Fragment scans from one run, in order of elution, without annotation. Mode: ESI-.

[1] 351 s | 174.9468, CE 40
<m_z>78.9592 87.0455 108.9912 142.9442 157.0154 174.9478</m_z>
<intensity>1.00 0.02 0.02 0.02 0.03 0.08</intensity>

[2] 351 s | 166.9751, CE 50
<m_z>68.9960 78.9593 94.9813 106.9193 138.9529 148.9739</m_z>
<intensity>0.65 0.43 0.21 0.22 0.48 1.00</intensity>

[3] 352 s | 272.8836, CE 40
<m_z>51.9625 78.9591 99.9260 114.9341 116.9286 170.9005 194.9018 201.0713 202.0788 203.0867 236.8610 254.8710 272.8840</m_z>
<intensity>0.01 0.09 0.01 0.03 1.00 0.02 0.04 0.19 0.37 0.38 0.04 0.08 0.25</intensity>

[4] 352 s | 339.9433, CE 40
<m_z>52.9906 78.9591 96.9697 100.9341 116.9287 201.0714 201.1189 202.0788 203.0870</m_z>
<intensity>0.03 0.17 0.34 0.08 0.45 0.56 0.03 1.00 0.96</intensity>

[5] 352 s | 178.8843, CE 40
<m_z>78.9591 96.9697 178.8845</m_z>
<intensity>1.00 0.01 0.16</intensity>

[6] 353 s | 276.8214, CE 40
<m_z>78.9592 116.9283 118.9268 128.8325 140.1686 176.8965 178.8873 194.9050 196.8953 198.8963 201.0717 202.0788 203.0872 244.8289 258.8595 259.8182 276.8198</m_z>
<intensity>0.36 0.04 0.04 0.02 0.03 0.06 0.03 0.07 0.13 0.06 0.47 0.85 1.00 0.03 0.17 0.16 0.41</intensity>

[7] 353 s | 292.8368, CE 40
<m_z>78.9592 96.9609 96.9699 114.9342 116.9286 174.9001 176.8956 192.9109 194.9056 201.0715 202.0788 203.0869 221.1539 236.1052 242.8380 257.8232 274.7883 274.8260 292.8372</m_z>
<intensity>0.08 0.06 0.11 0.14 0.14 0.07 0.05 0.06 0.09 0.37 0.89 1.00 0.06 0.04 0.03 0.21 0.04 0.84 0.17</intensity>

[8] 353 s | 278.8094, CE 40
<m_z>78.9591 178.8857 196.8949 201.0712 202.0788 203.0869 246.8206 278.8098</m_z>
<intensity>1.00 0.09 0.37 0.37 0.76 0.82 0.04 0.54</intensity>

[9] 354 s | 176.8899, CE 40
<m_z>76.9702 78.9591 158.9253</m_z>
<intensity>0.01 1.00 0.14</intensity>

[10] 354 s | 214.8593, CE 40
<m_z>78.9591 84.9391 97.9315 99.9259 100.9336 114.9342 116.9286 126.9492 164.8531 170.9167 170.9347 197.8567 197.8904 201.0714 202.0788 203.0871 214.8594</m_z>
<intensity>0.14 0.01 0.01 0.02 0.07 0.40 0.42 0.02 0.01 0.06 0.01 1.00 0.01 0.19 0.37 0.30 0.69</intensity>

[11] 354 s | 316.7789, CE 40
<m_z>59.0140 76.0188 78.9592 91.9027 116.9286 194.9060 196.8950 199.8511 201.0711 202.0788 202.1027 203.0874 216.8541 229.1610 242.8373 280.7115 299.7766 316.7806</m_z>
<intensity>0.03 0.04 0.04 0.03 0.84 0.06 0.09 0.15 0.51 1.00 0.05 1.00 0.10 0.05 0.04 0.03 0.08 0.14</intensity>

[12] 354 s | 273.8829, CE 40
<m_z>78.9591 92.0012 116.9288 117.9288 171.8988 196.8954 201.0718 202.0538 202.0788 203.0872 218.8322 223.1787 256.2576 273.8848</m_z>
<intensity>0.16 0.03 0.46 0.46 0.08 0.04 0.50 0.03 0.92 1.00 0.03 0.03 0.03 0.26</intensity>

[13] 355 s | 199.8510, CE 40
<m_z>51.9026 95.4387 99.9258 186.5323 199.8513</m_z>
<intensity>0.02 0.03 0.31 0.02 1.00</intensity>

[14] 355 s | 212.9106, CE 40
<m_z>69.9269 78.9591 114.9351 125.1187 130.9927 168.9204 195.8628 201.0712 202.0788 203.0869 203.9056 212.9118</m_z>
<intensity>0.04 0.93 0.06 0.03 0.04 0.51 0.07 0.61 0.95 1.00 0.03 0.05</intensity>

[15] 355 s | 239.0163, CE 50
<m_z>53.9343 59.0138 74.0069 74.9909 78.9591 93.0013 114.9033 116.9281 133.8403 135.9669 149.0110 175.8146 201.0711 202.0788 202.9778 203.0867 223.0286</m_z>
<intensity>0.03 0.47 0.05 0.05 0.18 0.05 0.03 0.15 0.03 0.04 0.04 0.03 0.51 0.93 0.04 1.00 0.35</intensity>

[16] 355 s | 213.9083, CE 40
<m_z>78.9591 86.0768 169.9185 197.8566 201.0496 201.0711 202.0788 203.0869 213.9082</m_z>
<intensity>1.00 0.02 0.27 0.05 0.02 0.29 0.53 0.56 0.22</intensity>

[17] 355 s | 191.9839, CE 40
<m_z>59.0139 78.9592 132.9710 176.9615</m_z>
<intensity>1.00 0.08 0.11 0.11</intensity>

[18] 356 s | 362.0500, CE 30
<m_z>58.0050 78.9592 96.9707 201.0711 202.0788 202.2469 203.0868 211.0016 260.8329 297.1584 362.0502</m_z>
<intensity>0.04 0.30 0.05 0.50 1.00 0.03 0.97 0.04 0.03 0.03 0.14</intensity>

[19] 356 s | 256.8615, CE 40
<m_z>78.9591 201.0713 202.0788 203.0871 238.8510 256.8623</m_z>
<intensity>0.27 0.47 1.00 0.89 0.04 0.17</intensity>

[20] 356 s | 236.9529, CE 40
<m_z>59.0139 60.0173 61.0180 78.9590 89.9783 99.9260 100.9336 116.9287 133.9680 162.9163 177.9037 177.9580 192.9839 201.0714 202.0563 202.0788 203.0871</m_z>
<intensity>1.00 0.08 0.02 0.05 0.02 0.03 0.02 0.70 0.05 0.03 0.02 0.05 0.01 0.11 0.02 0.25 0.25</intensity>

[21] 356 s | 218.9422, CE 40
<m_z>99.9269 100.9264 100.9338 101.9247 115.9553 116.9288 117.9289 118.9260 144.9050 159.9451 162.9161 174.9686 176.8955 177.9034 178.0384 178.9107 188.9314 199.8523 200.9314 201.0717 201.8504 202.0788 203.0870 218.9415</m_z>
<intensity>0.02 0.02 0.02 0.02 0.03 0.38 0.16 0.25 0.02 0.04 0.16 0.03 0.02 0.04 0.01 0.07 0.02 0.04 0.03 0.21 1.00 0.42 0.40 0.10</intensity>

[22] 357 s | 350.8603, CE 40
<m_z>78.9591 116.9286 143.1370 194.9060 201.0712 202.0788 202.1029 203.0871 252.8652 332.8501 350.8633</m_z>
<intensity>0.02 1.00 0.02 0.05 0.36 0.72 0.04 0.69 0.03 0.05 0.04</intensity>

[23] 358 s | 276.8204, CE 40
<m_z>78.9593 108.9522 116.9288 176.8959 177.9057 194.9071 194.9395 196.8970 201.0717 202.0788 203.0871 258.8613 259.8183 276.8216</m_z>
<intensity>0.16 0.03 0.05 0.05 0.04 0.05 0.03 0.05 0.46 1.00 0.88 0.06 0.21 0.34</intensity>

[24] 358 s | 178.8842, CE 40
<m_z>64.1259 70.7608 78.9591 91.4702 121.6210</m_z>
<intensity>0.02 0.02 1.00 0.03 0.02</intensity>

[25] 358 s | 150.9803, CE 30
<m_z>71.0244 78.9594 150.9806</m_z>
<intensity>0.18 0.71 1.00</intensity>

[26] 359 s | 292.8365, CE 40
<m_z>96.9603 114.9344 116.9287 136.0038 174.9006 176.8947 190.8599 192.9123 194.9066 201.0717 202.0788 203.0872 220.1484 221.1560 236.1053 257.8235 274.8265 274.8623 292.8373</m_z>
<intensity>0.05 0.13 0.13 0.02 0.06 0.06 0.05 0.05 0.05 0.50 1.00 0.83 0.04 0.08 0.05 0.20 0.79 0.05 0.24</intensity>

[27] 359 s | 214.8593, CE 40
<m_z>63.8885 78.9592 97.9316 99.9262 114.9342 116.9287 170.9159 197.8567 201.0715 202.0788 202.1028 203.0869 214.8595</m_z>
<intensity>0.01 0.11 0.02 0.02 0.36 0.41 0.04 1.00 0.17 0.30 0.02 0.31 0.64</intensity>

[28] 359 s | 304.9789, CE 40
<m_z>59.0137 85.0299 141.0170 144.9061 162.9163 177.9029 178.9110 199.7609 201.0717 201.9400 202.0551 202.0788 203.0873 218.9430 262.9820 304.9789</m_z>
<intensity>0.03 0.11 0.03 0.04 0.23 0.14 0.06 0.03 0.51 0.07 0.02 0.97 1.00 0.10 0.03 0.20</intensity>

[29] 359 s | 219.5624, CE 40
<m_z>59.0139 115.9550 116.9292 117.9287 118.9263 132.0446 144.9051 155.0412 162.9165 163.9155 166.8147 175.0495 177.9029 178.9113 198.8369 201.0496 201.0714 201.8506 202.0788 202.8506 203.0867</m_z>
<intensity>0.04 0.03 0.06 0.07 0.05 0.08 0.03 0.06 0.14 0.05 0.03 0.16 0.05 0.04 0.03 0.04 0.46 0.08 0.93 0.21 1.00</intensity>

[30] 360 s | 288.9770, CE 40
<m_z>78.9591 79.9169 80.8737 96.9697 99.9250 100.9342 116.9287 154.1858 174.9821 182.9867 201.0719 202.0788 203.0868 208.9668 288.9777</m_z>
<intensity>0.21 0.02 0.03 0.67 0.03 0.08 0.39 0.03 0.04 0.04 0.46 0.98 1.00 0.03 0.03</intensity>

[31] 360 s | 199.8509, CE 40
<m_z>92.6708 98.4507 99.9261 117.6758 143.5326 199.8514</m_z>
<intensity>0.02 0.02 0.40 0.02 0.02 1.00</intensity>

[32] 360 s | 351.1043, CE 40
<m_z>51.0503 58.0299 71.0143 72.0003 88.0409 99.9269 115.0045 115.0513 116.0358 116.9288 132.0315 194.2450 194.9066 201.0716 202.0788 203.0872 231.0638 332.8515 351.1061</m_z>
<intensity>0.02 0.04 0.05 0.02 0.08 0.02 0.04 0.03 0.05 1.00 0.02 0.02 0.02 0.39 0.67 0.72 0.13 0.03 0.08</intensity>

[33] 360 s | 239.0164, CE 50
<m_z>59.0139 74.9910 78.9593 91.0224 93.0015 115.9208 116.9288 117.9289 118.9274 194.9064 201.0712 202.0788 203.0871 223.0289</m_z>
<intensity>0.47 0.05 0.10 0.03 0.03 0.05 0.32 0.05 0.12 0.09 0.55 1.00 1.00 0.42</intensity>

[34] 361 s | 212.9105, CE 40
<m_z>78.9591 114.9345 168.9205 195.8628 201.0715 202.0788 202.1030 203.0869 212.9097</m_z>
<intensity>0.69 0.05 0.36 0.06 0.51 0.93 0.05 1.00 0.05</intensity>

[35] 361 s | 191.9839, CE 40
<m_z>59.0139 112.0126 132.9711 138.8686 156.0394 174.9011 176.9600</m_z>
<intensity>1.00 0.10 0.15 0.04 0.05 0.11 0.09</intensity>

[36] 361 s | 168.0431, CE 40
<m_z>78.9591 168.0437</m_z>
<intensity>1.00 0.06</intensity>

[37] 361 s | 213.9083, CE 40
<m_z>78.9592 112.9265 154.8313 169.9188 171.8987 197.8579 201.0717 202.0788 202.9761 203.0870 213.9087</m_z>
<intensity>1.00 0.02 0.02 0.25 0.03 0.05 0.45 0.83 0.02 0.73 0.18</intensity>

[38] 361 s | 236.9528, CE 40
<m_z>59.0139 60.0173 78.9591 79.9575 89.9784 99.9259 100.9338 116.9287 133.9678 162.9162 177.9035 177.9576 178.9115 192.9853 201.0712 202.0788 203.0871</m_z>
<intensity>0.64 0.05 0.02 0.01 0.02 0.03 0.02 1.00 0.04 0.04 0.03 0.03 0.02 0.01 0.08 0.17 0.17</intensity>

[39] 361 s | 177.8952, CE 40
<m_z>59.0140 78.9591 127.8809 135.0194 147.0047</m_z>
<intensity>0.83 1.00 0.56 0.61 0.51</intensity>

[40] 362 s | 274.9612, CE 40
<m_z>61.0113 67.0212 72.0801 78.9591 96.9701 100.9342 106.1261 113.9378 115.9211 116.9287 117.9289 118.9263 125.9657 143.9769 158.9771 194.9060 196.8950 201.0714 202.0788 203.0872 238.8550 256.8624</m_z>
<intensity>0.03 0.02 0.04 0.23 0.05 0.11 0.03 0.03 0.03 0.84 0.07 0.17 0.06 0.07 0.02 0.03 0.25 0.50 1.00 0.99 0.04 0.23</intensity>

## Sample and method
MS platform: Thermo Orbitrap Exploris 120
Preparation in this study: Cells extracted with cold 80% methanol, sonicated, dried under nitrogen and reconstituted. HILIC ( Atlantis Premier BEH Z-HILIC) on Orbitrap Exploris 120, negative ESI, m/z 70-1050, MS2 HCD.
Run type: pooled QC
Sample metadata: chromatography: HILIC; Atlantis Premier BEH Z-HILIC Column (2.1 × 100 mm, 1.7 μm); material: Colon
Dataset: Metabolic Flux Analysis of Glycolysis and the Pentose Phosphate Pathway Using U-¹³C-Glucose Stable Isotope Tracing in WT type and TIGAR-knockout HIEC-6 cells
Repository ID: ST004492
